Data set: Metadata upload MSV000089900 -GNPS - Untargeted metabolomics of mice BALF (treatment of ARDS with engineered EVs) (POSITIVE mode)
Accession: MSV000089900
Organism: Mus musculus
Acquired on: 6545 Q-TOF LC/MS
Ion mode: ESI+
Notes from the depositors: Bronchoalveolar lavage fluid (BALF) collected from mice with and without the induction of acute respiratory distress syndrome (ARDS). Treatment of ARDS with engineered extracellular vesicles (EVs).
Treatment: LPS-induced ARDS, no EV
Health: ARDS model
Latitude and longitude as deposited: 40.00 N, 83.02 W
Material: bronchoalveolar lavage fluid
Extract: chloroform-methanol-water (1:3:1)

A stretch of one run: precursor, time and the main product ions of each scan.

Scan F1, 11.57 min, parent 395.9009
• [87.042,1]
• [89.058,2]
• [133.088,1]
• [144.074,1]
• [177.110,1]
• [188.104,2]
• [199.122,2]
• [200.127,1]
• [210.119,5]
• [213.750,1]
• [221.136,1]
• [222.106,1]
• [232.130,2]
• [254.140,1]
• [314.367,1]
• [395.901,100]

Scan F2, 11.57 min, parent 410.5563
• [89.060,67]
• [111.042,100]
• [132.058,13]
• [133.082,14]
• [134.055,10]
• [166.088,6]
• [169.079,13]
• [175.054,37]
• [176.053,8]
• [177.052,3]
• [177.112,21]
• [195.063,14]
• [197.058,16]
• [217.058,4]
• [219.078,8]
• [220.085,5]
• [220.101,4]
• [221.145,7]
• [232.126,17]
• [233.124,6]
• [237.041,5]
• [395.873,14]
• [407.203,9]

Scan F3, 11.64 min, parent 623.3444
• [89.058,1]
• [131.071,1]
• [177.115,1]
• [218.103,1]
• [298.168,1]
• [328.664,1]
• [490.887,1]
• [578.762,2]
• [593.337,1]
• [602.339,1]
• [615.361,1]
• [623.344,100]

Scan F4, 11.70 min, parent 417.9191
• [89.059,2]
• [133.086,2]
• [146.095,1]
• [155.098,3]
• [177.111,4]
• [199.126,4]
• [221.139,5]
• [243.152,6]
• [265.166,3]
• [276.160,1]
• [287.181,1]
• [309.194,1]
• [309.690,1]
• [320.337,1]
• [411.243,1]
• [411.912,1]
• [417.924,100]

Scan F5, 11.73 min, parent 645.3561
• [297.157,1]
• [372.193,1]
• [532.512,1]
• [555.722,2]
• [562.322,1]
• [615.861,3]
• [637.368,1]
• [645.357,100]

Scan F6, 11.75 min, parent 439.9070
• [73.063,11]
• [80.055,3]
• [85.016,4]
• [89.059,20]
• [90.061,8]
• [91.063,6]
• [111.043,22]
• [117.091,6]
• [131.027,11]
• [132.032,4]
• [133.057,3]
• [133.086,8]
• [134.050,4]
• [144.069,5]
• [155.070,6]
• [166.082,3]
• [175.053,14]
• [177.082,11]
• [177.114,16]
• [195.061,10]
• [199.091,2]
• [219.085,8]
• [221.077,4]
• [305.143,6]
• [320.654,5]
• [395.155,4]
• [425.229,4]
• [439.907,100]

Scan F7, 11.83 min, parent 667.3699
• [89.060,2]
• [177.111,1]
• [188.102,1]
• [243.118,1]
• [262.127,1]
• [265.164,1]
• [504.258,1]
• [576.438,1]
• [637.364,1]
• [637.866,2]
• [653.475,1]
• [659.381,1]
• [661.920,1]
• [667.369,100]

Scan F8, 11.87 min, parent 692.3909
• [81.032,1]
• [81.069,1]
• [83.049,1]
• [131.086,1]
• [133.089,1]
• [249.145,1]
• [461.523,1]
• [670.366,1]
• [692.391,100]

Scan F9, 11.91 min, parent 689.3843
• [133.086,1]
• [210.114,2]
• [232.128,1]
• [494.763,1]
• [637.360,1]
• [681.400,1]
• [685.228,1]
• [685.303,1]
• [687.815,1]
• [689.384,100]

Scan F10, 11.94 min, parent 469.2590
• [89.062,1]
• [227.789,1]
• [232.126,1]
• [241.094,1]
• [265.128,2]
• [301.160,1]
• [345.853,1]
• [353.220,1]
• [376.035,1]
• [433.923,1]
• [446.452,1]
• [461.929,2]
• [462.924,1]
• [463.913,1]
• [469.260,100]

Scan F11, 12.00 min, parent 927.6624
• [194.166,1]
• [372.030,1]
• [384.220,1]
• [403.244,2]
• [412.766,1]
• [703.356,1]
• [730.439,2]
• [799.353,1]
• [800.900,2]
• [819.900,4]
• [841.103,5]
• [841.205,1]
• [891.038,5]
• [891.176,1]
• [891.431,3]
• [892.839,1]
• [895.259,3]
• [904.967,4]
• [917.713,1]
• [920.602,1]
• [920.729,1]
• [921.880,1]
• [921.980,5]
• [922.609,1]
• [922.700,5]
• [922.848,1]
• [926.157,10]
• [927.664,100]

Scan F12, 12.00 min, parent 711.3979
• [89.060,3]
• [133.086,1]
• [175.099,1]
• [218.099,1]
• [232.139,1]
• [473.550,1]
• [497.168,2]
• [630.396,1]
• [649.482,2]
• [659.884,1]
• [681.397,3]
• [685.263,1]
• [702.880,1]
• [707.787,2]
• [711.397,100]
